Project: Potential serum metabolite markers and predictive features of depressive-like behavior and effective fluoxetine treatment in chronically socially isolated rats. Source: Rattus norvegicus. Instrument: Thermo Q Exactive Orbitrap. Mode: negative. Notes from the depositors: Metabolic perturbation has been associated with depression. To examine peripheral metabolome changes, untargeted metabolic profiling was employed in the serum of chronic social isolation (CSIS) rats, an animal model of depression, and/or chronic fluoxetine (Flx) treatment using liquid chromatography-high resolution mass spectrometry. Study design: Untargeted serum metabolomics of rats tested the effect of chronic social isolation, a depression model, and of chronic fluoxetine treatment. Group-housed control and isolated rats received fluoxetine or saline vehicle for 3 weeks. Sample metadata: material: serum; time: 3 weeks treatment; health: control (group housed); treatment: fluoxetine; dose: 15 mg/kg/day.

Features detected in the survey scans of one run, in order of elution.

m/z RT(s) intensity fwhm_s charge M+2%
126.9372 779 3.4e5 26 - -
140.9873 779 5.2e4 189 - -
138.0320 779 3.4e4 117 - -
112.9911 779 2.7e4 40 - -
259.0933 779 2.4e4 23 - -
154.9972 779 1.0e4 33 - -
106.0058 779 9.4e3 73 - -
303.1308 782 3.0e5 13 - -
296.0862 782 2.7e5 13 - -
401.2153 782 2.1e5 13 1 -
549.1669 782 1.6e5 13 - -
178.0729 782 9.2e4 17 - -
282.0358 782 6.4e4 13 - -
364.0740 782 6.0e4 10 - -
89.0022 782 5.7e4 10 - -
256.0940 782 4.7e4 10 - -
325.1129 782 3.2e4 13 - -
503.1608 782 2.2e4 10 - -
432.0612 782 1.8e4 13 - -
154.0521 782 8.2e3 33 - -
233.0782 786 4.6e5 13 - -
129.0570 786 2.8e5 27 - -
255.0600 786 4.7e4 13 - -
266.0881 786 4.2e4 23 - -
267.0721 786 2.3e4 63 - -
378.2414 786 2.1e4 76 - -
201.0523 786 2.0e4 20 - -
250.0182 786 1.7e4 60 - -
171.0785 786 1.2e4 20 - -
132.0760 786 9.3e3 46 - -
86.0002 789 2.2e5 67 - -
73.9708 789 1.0e5 436 - -
220.0079 789 4.8e4 63 - -
129.0206 789 4.5e4 64 - -
236.0779 789 3.9e4 17 - -
280.0284 789 3.5e4 70 - -
316.9476 789 3.3e4 60 - -
183.0055 789 1.9e4 129 - -
178.8813 789 1.8e4 27 - -
312.1301 789 1.2e4 27 - -
258.1094 789 1.2e4 30 - -
394.8904 789 1.1e4 57 - -
452.9225 789 1.1e4 53 - -
304.0649 789 1.1e4 20 - -
802.5607 789 1.0e4 53 - -
331.0259 789 1.0e4 33 - -
175.0062 789 1.0e4 57 - -
277.0540 789 1.0e4 23 - -
166.0518 789 9.9e3 117 - -
171.9873 789 9.5e3 43 - -
176.8441 789 9.2e3 20 - -
341.1086 789 8.6e3 20 - -
78.9191 789 7.8e3 17 - -
132.8691 792 4.1e5 33 - -
101.0254 792 3.3e5 13 - -
116.9085 792 1.2e5 73 - -
131.0474 792 1.2e5 13 - -
293.0812 792 1.0e5 13 - -
89.0026 792 6.7e4 73 - -
387.1147 792 3.3e4 13 - -
292.9866 792 2.9e4 50 - -
360.9741 792 1.8e4 50 - -
309.1303 792 1.4e4 20 - -
129.9770 796 6.9e4 67 - -
228.0631 796 5.4e4 13 - -
645.8033 796 4.0e4 13 2 -
180.9245 796 9.2e3 30 - -
177.0129 796 8.7e3 40 - -
202.0840 799 3.5e4 13 - -
205.0833 799 2.8e4 10 - -
157.0376 799 2.3e4 17 - -
170.9452 799 1.1e4 64 - -
275.0319 802 2.2e5 13 - -
124.0085 802 7.6e4 13 - -
314.0188 802 6.7e4 23 - -
215.0334 802 5.8e4 63 - -
259.0128 802 3.2e4 13 - -
296.0079 802 3.0e4 17 - -
262.9894 802 2.9e4 80 - -
649.2034 802 2.5e4 20 - -
280.1036 802 2.3e4 13 - -
336.1414 802 1.8e4 27 - -
696.3274 806 3.5e5 13 2 -
118.0523 806 2.5e5 27 - -
239.0345 806 8.2e4 13 - -
260.0887 806 6.6e4 14 - -
241.1310 806 6.3e4 14 - -
286.1772 806 3.7e4 13 - -
300.1199 806 3.0e4 13 - -
258.0748 806 1.3e4 20 - -
208.9352 806 9.5e3 40 - -
268.1034 806 8.6e3 33 - -
580.2786 809 4.8e5 17 2 -
666.3213 809 2.6e5 14 2 -
71.0139 809 1.2e5 123 - -
147.0422 809 5.2e4 14 - -
591.2695 809 2.7e4 17 2 -
101.0254 813 3.2e5 47 - -
128.9342 813 2.4e5 47 - -
648.1996 813 1.2e5 20 - -
